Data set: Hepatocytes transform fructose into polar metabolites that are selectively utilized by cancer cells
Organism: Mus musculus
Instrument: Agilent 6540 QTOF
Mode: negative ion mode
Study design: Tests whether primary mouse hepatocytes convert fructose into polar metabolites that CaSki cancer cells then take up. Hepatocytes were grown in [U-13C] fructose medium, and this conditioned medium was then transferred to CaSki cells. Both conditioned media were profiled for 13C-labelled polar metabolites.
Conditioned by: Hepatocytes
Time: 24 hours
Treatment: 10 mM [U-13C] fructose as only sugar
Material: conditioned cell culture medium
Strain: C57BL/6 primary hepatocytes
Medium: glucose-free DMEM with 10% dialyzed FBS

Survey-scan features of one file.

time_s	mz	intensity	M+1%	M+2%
183	1195.611	9.1e2	-	-
183	633.904	7.7e2	-	-
183	951.188	7.1e2	-	-
183	1049.983	7.0e2	-	-
184	185.080	1.6e3	-	-
184	426.293	1.5e3	-	-
184	230.101	1.2e3	-	-
184	548.831	1.1e3	-	-
184	966.362	1.0e3	-	-
184	350.873	9.4e2	-	-
184	422.981	8.5e2	-	-
184	1090.161	7.2e2	-	-
185	377.985	1.7e3	-	-
185	1037.670	1.6e3	-	-
185	443.960	1.1e3	-	-
185	186.974	1.0e3	-	-
186	613.815	2.7e3	-	-
186	281.111	2.1e3	-	-
186	168.023	1.5e3	-	-
186	311.171	7.1e2	-	-
187	825.247	2.0e3	-	-
187	719.788	1.9e3	-	-
187	346.878	1.6e3	-	-
187	931.039	1.3e3	-	-
187	124.978	9.3e2	-	-
187	152.005	9.2e2	-	-
187	149.044	8.8e2	-	-
187	375.866	8.6e2	-	-
187	895.711	8.4e2	-	-
187	194.871	8.4e2	-	-
187	281.251	7.6e2	-	-
188	338.913	1.0e3	-	-
188	116.035	9.2e2	-	-
188	772.778	8.9e2	-	-
188	212.834	8.1e2	-	-
188	882.391	7.3e2	-	-
189	324.980	1.2e3	-	-
189	1176.143	8.5e2	-	-
189	208.064	7.0e2	-	-
190	646.324	2.6e3	-	-
190	805.265	1.7e3	-	-
190	878.234	1.6e3	-	-
190	931.219	1.5e3	-	-
190	858.253	1.4e3	-	-
190	155.012	1.2e3	-	-
190	277.929	1.2e3	-	-
190	984.201	1.1e3	-	-
190	135.948	9.6e2	-	-
190	964.219	8.3e2	-	-
191	666.311	2.7e3	-	-
191	719.298	2.7e3	-	-
191	752.285	2.6e3	-	-
191	593.340	2.0e3	-	-
191	148.064	1.9e3	-	-
191	911.229	1.2e3	-	-
191	426.287	1.0e3	-	-
191	1017.202	9.0e2	-	-
191	1070.180	7.2e2	-	-
191	1196.129	7.2e2	-	-
191	424.976	6.8e2	-	-
192	699.305	1.9e3	-	-
192	312.921	1.2e3	-	-
192	911.247	1.1e3	-	-
192	416.848	8.7e2	-	-
193	1103.708	2.9e3	-	-
193	772.276	2.2e3	-	-
193	858.782	1.3e3	-	-
193	143.034	1.1e3	-	-
193	487.376	1.0e3	-	-
193	688.311	9.5e2	-	-
193	1059.737	8.9e2	-	-
193	1050.727	8.6e2	-	-
193	80.013	8.2e2	-	-
193	196.869	7.7e2	-	-
194	306.061	1.3e3	-	-
194	805.800	1.3e3	-	-
194	911.767	9.7e2	-	-
194	337.165	9.1e2	-	-
194	509.908	9.1e2	-	-
194	964.745	8.9e2	-	-
194	878.254	8.0e2	-	-
194	827.798	7.9e2	-	-
194	753.313	7.7e2	-	-
194	700.333	7.6e2	-	-
194	122.000	6.9e2	-	-
195	752.815	1.9e3	-	-
195	116.959	1.4e3	-	-
195	127.899	1.2e3	-	-
195	944.756	8.6e2	-	-
195	869.793	8.1e2	-	-
195	456.923	7.6e2	-	-
195	1209.687	7.3e2	-	-
196	402.940	2.7e3	-	-
196	435.417	1.3e3	-	-
196	838.797	1.3e3	-	-
196	797.349	1.2e3	-	-
196	306.065	1.2e3	-	-
196	1064.781	1.2e3	-	-
196	494.973	1.2e3	-	-
196	297.982	1.2e3	-	-
